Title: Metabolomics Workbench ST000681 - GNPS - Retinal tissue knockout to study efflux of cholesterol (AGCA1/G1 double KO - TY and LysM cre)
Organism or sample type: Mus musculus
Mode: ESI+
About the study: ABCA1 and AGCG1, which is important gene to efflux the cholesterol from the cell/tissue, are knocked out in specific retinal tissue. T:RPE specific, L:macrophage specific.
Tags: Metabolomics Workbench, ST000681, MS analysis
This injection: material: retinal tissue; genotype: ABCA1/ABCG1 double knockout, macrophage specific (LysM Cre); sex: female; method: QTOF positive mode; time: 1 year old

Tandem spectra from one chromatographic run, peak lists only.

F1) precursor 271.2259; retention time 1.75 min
271.230 100
91.051 58
59.066 49
81.078 49
121.100 37
95.088 33
83.092 31
127.090 30
55.056 30
123.111 22
102.096 20
85.041 19
67.056 17
123.120 7

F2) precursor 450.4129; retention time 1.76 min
195.124 100
363.311 72
380.339 37
88.113 7
177.112 5
133.087 4
450.416 4
151.097 3
433.154 3
366.257 2
251.045 2
363.258 2
59.063 2
324.231 2
363.208 1
366.274 1
366.188 1

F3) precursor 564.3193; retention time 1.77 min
492.346 100
494.351 21
564.319 10
436.172 8
88.114 8
433.275 5
184.074 4
494.257 4
435.177 3
229.005 3
547.270 3
119.085 3
480.348 2
492.232 2
494.450 2
480.307 2
477.214 2
413.195 2
480.372 2
133.065 2
494.221 2
163.017 2
279.122 1
380.326 1
183.042 1

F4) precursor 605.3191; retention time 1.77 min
492.345 100
564.324 28
494.355 19
547.266 8
433.273 8
564.383 6
480.330 6
436.171 6
184.072 5
605.313 5
59.064 4
435.166 4
492.245 3
494.261 2
363.170 2
301.144 2
413.190 2
228.998 2
435.290 2
494.240 2
494.419 1
183.043 1
490.786 1
413.214 1
339.298 1
133.064 1
307.128 1
279.141 1
564.452 1
435.187 1
229.015 1

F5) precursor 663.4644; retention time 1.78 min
614.485 100
415.255 31
663.466 25
133.086 5
177.112 4
597.456 3
371.230 2
492.349 1
327.204 1
221.139 1

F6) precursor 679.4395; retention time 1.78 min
614.483 100
679.440 77
663.463 73
415.252 27
597.457 4
599.492 2
177.113 1
327.202 1
492.355 1
582.486 1

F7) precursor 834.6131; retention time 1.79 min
790.590 100
834.615 38
679.439 20
591.358 14
614.486 10
663.466 7
133.086 3
177.113 2
635.384 2
415.255 2
773.548 1

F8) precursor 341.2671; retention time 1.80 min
151.096 100
341.263 94
319.284 43
336.311 25
322.276 25
133.086 4
336.216 4
322.217 3
169.160 3
336.124 3
305.241 2
336.246 2
153.839 2
336.336 2
207.142 2
161.098 1
149.134 1
59.065 1

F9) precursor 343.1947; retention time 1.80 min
341.264 100
151.096 32
343.192 29
319.284 28
336.309 14
322.278 8
282.282 7
341.091 6
302.145 4
163.074 4
326.301 4
299.187 3
317.200 3
341.203 3
336.164 3
322.200 3
322.261 3
305.248 3
336.235 2
169.157 2
305.265 2
336.135 2
341.166 2
322.227 2
157.015 1
59.063 1
284.256 1
309.237 1
138.999 1
231.217 1
341.226 1

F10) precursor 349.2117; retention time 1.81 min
341.267 100
349.213 83
343.196 76
319.288 33
336.315 18
151.096 16
282.281 14
343.330 10
302.143 9
343.281 8
341.094 7
299.188 6
322.267 6
236.152 6
317.204 5
336.130 4
322.281 4
163.081 4
284.269 4
157.009 4
322.207 3
221.139 3
59.063 3
326.306 3
343.110 3
341.164 3
336.240 3
163.072 2
331.254 2
341.078 2
139.008 2
301.141 2
341.189 2
71.062 2
325.230 2
322.142 2

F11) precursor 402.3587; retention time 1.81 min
349.213 100
341.267 84
343.191 70
402.357 37
319.283 29
283.263 27
336.316 12
349.275 9
343.334 9
302.149 8
322.281 8
236.152 8
343.278 7
151.097 7
282.284 6
361.204 5
341.092 5
221.130 5
336.130 5
353.269 4
335.242 4
349.256 4
163.075 4
220.118 4
282.271 4
348.992 4
301.131 4
385.297 4
317.202 3
349.318 3
350.949 3
341.156 3
88.116 3
367.287 3
343.232 3
336.297 3

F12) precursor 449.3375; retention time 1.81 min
413.267 100
349.215 73
402.354 67
343.198 59
341.266 56
283.264 48
59.063 45
402.273 21
413.329 14
282.279 14
336.317 14
343.331 13
319.283 12
396.281 10
361.207 10
343.181 9
402.400 9
349.063 9
133.064 9
343.277 9
301.139 7
341.101 7
279.130 6
353.258 6
413.193 6
119.086 5
322.267 5
302.157 5
396.270 4
302.137 4
236.149 4
349.248 4
349.301 4
343.140 4
341.229 4
341.299 4

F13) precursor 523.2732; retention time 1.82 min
435.170 100
229.002 67
491.234 62
523.270 58
59.063 51
183.043 20
413.266 17
349.210 14
341.264 13
379.109 13
165.032 13
184.074 11
343.197 10
402.356 9
283.265 8
367.288 7
508.303 6
449.311 5
319.280 5
151.111 5
508.280 5
491.280 4
402.277 4
185.071 4
449.337 4
449.176 4
207.170 3
349.289 3
385.329 3
508.356 3
207.179 3
361.222 3
505.336 3
508.245 3
104.107 2
336.303 2

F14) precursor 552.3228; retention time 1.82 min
523.271 100
435.169 84
523.358 76
491.234 57
229.003 43
184.074 24
88.113 19
341.268 15
505.337 13
413.259 13
183.041 12
349.205 10
379.108 9
367.305 8
472.373 7
508.380 7
413.332 7
472.360 6
491.297 6
343.187 6
185.074 6
402.349 5
165.031 5
402.275 5
343.204 5
449.307 5
119.086 5
449.344 4
336.313 4
367.267 4
235.154 4
402.366 4
421.295 4
283.259 4
413.283 4
508.196 3

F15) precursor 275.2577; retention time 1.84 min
254.249 100
272.260 68
163.112 12
255.234 9
272.218 8
272.147 7
237.221 7
135.120 5
219.183 4
172.990 4
159.114 4
255.196 3
107.072 3
272.280 2
112.989 2
254.202 2
254.215 2
59.070 2

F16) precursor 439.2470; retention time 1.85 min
398.362 100
309.278 88
439.248 38
135.081 11
254.248 10
272.258 10
133.064 6
207.100 5
119.086 4
159.114 3
319.271 3
161.133 3
263.135 2
149.098 2
305.178 2
422.351 2
133.101 2
337.208 2
263.120 2
101.022 2
59.064 2
171.117 2
319.195 2
199.110 2
129.058 2
275.280 2
275.172 1
381.238 1
398.273 1
398.239 1
319.135 1
175.139 1
305.166 1
398.292 1
319.175 1
381.280 1

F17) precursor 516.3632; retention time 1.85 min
184.073 100
510.355 53
492.343 24
516.362 16
327.289 11
125.000 9
457.289 5
433.270 3
258.109 2
104.106 1

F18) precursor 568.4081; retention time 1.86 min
510.355 100
549.297 21
568.409 14
184.073 12
548.314 8
492.345 6
104.108 2
489.239 2
490.243 1

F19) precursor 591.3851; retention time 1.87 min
591.385 100
575.414 96
510.356 92
575.311 11
568.411 9
492.345 7
184.073 5
549.292 4
533.347 4
297.241 3
280.162 2
548.320 2
59.063 1
205.088 1
149.025 1
327.289 1
279.154 1

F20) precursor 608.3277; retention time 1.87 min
591.386 100
608.322 56
510.352 47
575.412 46
548.307 5
575.312 5
492.344 4
568.412 4
492.275 3
104.107 2
533.344 2
549.295 2
573.595 2
489.228 2
549.273 1
591.297 1
463.219 1
297.234 1
184.074 1

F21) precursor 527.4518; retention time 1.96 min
328.206 100
327.202 97
487.361 76
510.408 41
133.086 35
177.112 17
89.061 14
510.190 11
134.089 10
178.115 7
482.405 5
283.176 5
221.139 4
454.127 4
239.150 4
525.756 3
284.180 3
222.143 3
90.064 2

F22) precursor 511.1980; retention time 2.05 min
184.074 100
511.198 77
455.136 59
493.349 38
185.077 23
104.108 11
492.346 9
328.293 4
125.000 4
327.290 3
473.146 3
105.112 3

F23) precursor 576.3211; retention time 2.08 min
553.257 100
576.323 91
88.114 32
531.275 30
119.086 6
263.129 5
456.138 4
397.204 4
512.198 3
411.184 2
419.183 1
133.065 1
307.121 1
455.141 1

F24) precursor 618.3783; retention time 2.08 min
618.377 100
589.328 61
88.114 22
531.274 2
576.321 1
553.254 1
616.406 1

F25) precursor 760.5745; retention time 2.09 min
760.576 100
618.377 99
589.327 25
547.329 12
133.086 5
177.111 4
531.272 2
743.547 1

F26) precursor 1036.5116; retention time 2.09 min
531.272 100
760.577 88
548.299 62
618.378 44
1036.508 30
547.332 15
589.326 11
397.200 7
119.085 4
411.181 3
307.118 2
743.548 2
263.129 2
177.114 2
133.066 1
133.086 1

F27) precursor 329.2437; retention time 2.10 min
329.247 100
253.020 19
98.984 15
59.065 9
175.002 8
252.995 6
69.075 3
143.107 2

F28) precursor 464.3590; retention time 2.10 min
425.266 100
441.243 28
171.138 10
88.115 7
329.251 7
292.300 5
441.388 4
446.306 3
329.196 3
310.308 3
441.300 3
424.371 3
441.330 2
241.161 2
424.344 1

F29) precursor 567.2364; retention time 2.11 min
377.092 100
433.153 81
489.218 58
321.030 46
567.238 34
425.268 25
59.064 12
464.316 10
147.021 8
165.031 8
489.367 7
441.243 6
175.018 3
241.066 3
464.439 3
245.001 2
147.117 1
489.324 1
310.315 1
424.361 1
441.393 1
292.302 1
254.979 1

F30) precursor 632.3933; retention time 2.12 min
632.395 100
102.129 33
567.239 11
377.091 9
433.155 9
489.217 6
321.031 4
425.264 3
101.108 2
441.243 1
464.323 1
101.072 1
60.083 1
567.442 1
143.155 1
533.283 1
119.087 1
464.369 1

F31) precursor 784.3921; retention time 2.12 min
632.393 100
433.151 26
489.216 11
377.091 6
506.243 6
567.234 5
279.158 2
784.395 2
321.030 2
425.271 1

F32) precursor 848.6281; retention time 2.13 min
848.629 100
632.393 71
433.154 32
489.216 13
506.239 7
377.090 6
635.378 6
784.512 6
567.237 4
133.087 4
831.602 3
784.407 3
279.160 2
570.227 2
335.178 2
177.113 2
531.275 1
489.256 1
569.242 1
569.209 1

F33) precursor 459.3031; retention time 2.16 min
438.381 100
239.149 93
421.352 83
428.372 34
459.306 31
133.086 7
177.111 6
438.201 6
195.123 4
377.335 3
333.248 2
438.310 2
378.202 2
375.267 2
314.212 2
151.097 2
420.003 2
394.364 2
301.214 2
313.205 1
438.255 1
332.216 1
333.311 1
369.324 1
271.267 1

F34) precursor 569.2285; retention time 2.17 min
569.230 100
531.274 31
547.270 20
411.181 2
397.201 2
531.164 1
509.189 1
547.349 1
438.380 1
547.390 1
263.128 1
547.141 1
307.118 1
531.392 1
459.311 1

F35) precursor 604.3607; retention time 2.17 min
569.232 100
531.272 19
547.270 10
604.365 9
74.098 2
547.352 1

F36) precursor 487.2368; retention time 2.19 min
487.235 100
377.289 40
313.204 31
333.299 29
235.109 29
331.213 19
350.325 18
281.070 18
151.095 16
217.098 16
377.198 12
195.122 6
151.051 5
395.203 4
377.091 3
354.230 2
336.215 2
317.189 2
295.191 2
336.227 2
133.040 2
321.027 2
59.062 1
350.272 1
149.031 1
431.175 1
333.236 1
345.222 1
355.266 1
427.213 1
292.977 1
377.127 1
429.357 1
179.002 1
197.014 1
350.246 1

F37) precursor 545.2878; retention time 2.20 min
524.370 100
184.072 18
545.292 8
506.360 7
487.232 3
198.089 3
487.355 3
59.063 2
341.307 1

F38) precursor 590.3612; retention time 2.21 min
59.063 100
524.370 97
545.383 84
545.291 18
60.066 11
588.450 6
506.358 6
532.275 5
531.272 5

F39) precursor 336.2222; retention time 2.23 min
301.141 100
301.213 72
313.204 25
317.186 18
331.217 15
317.113 12
274.274 5
295.193 4
317.223 2
300.266 2
317.267 2
284.304 1
319.179 1

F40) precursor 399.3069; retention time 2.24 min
399.306 100
383.198 54
355.282 28
383.329 12
371.257 6
313.204 4
301.216 3
301.142 2
331.215 2
333.250 2
211.052 2
327.135 2
147.119 1
310.278 1
283.152 1
159.023 1
267.116 1
147.081 1
323.186 1
299.163 1
323.169 1
381.984 1
371.192 1
371.214 1
355.328 1
215.088 1
59.062 1
371.153 1
195.042 1
199.074 1
317.186 1
383.143 1
371.174 1
336.218 1
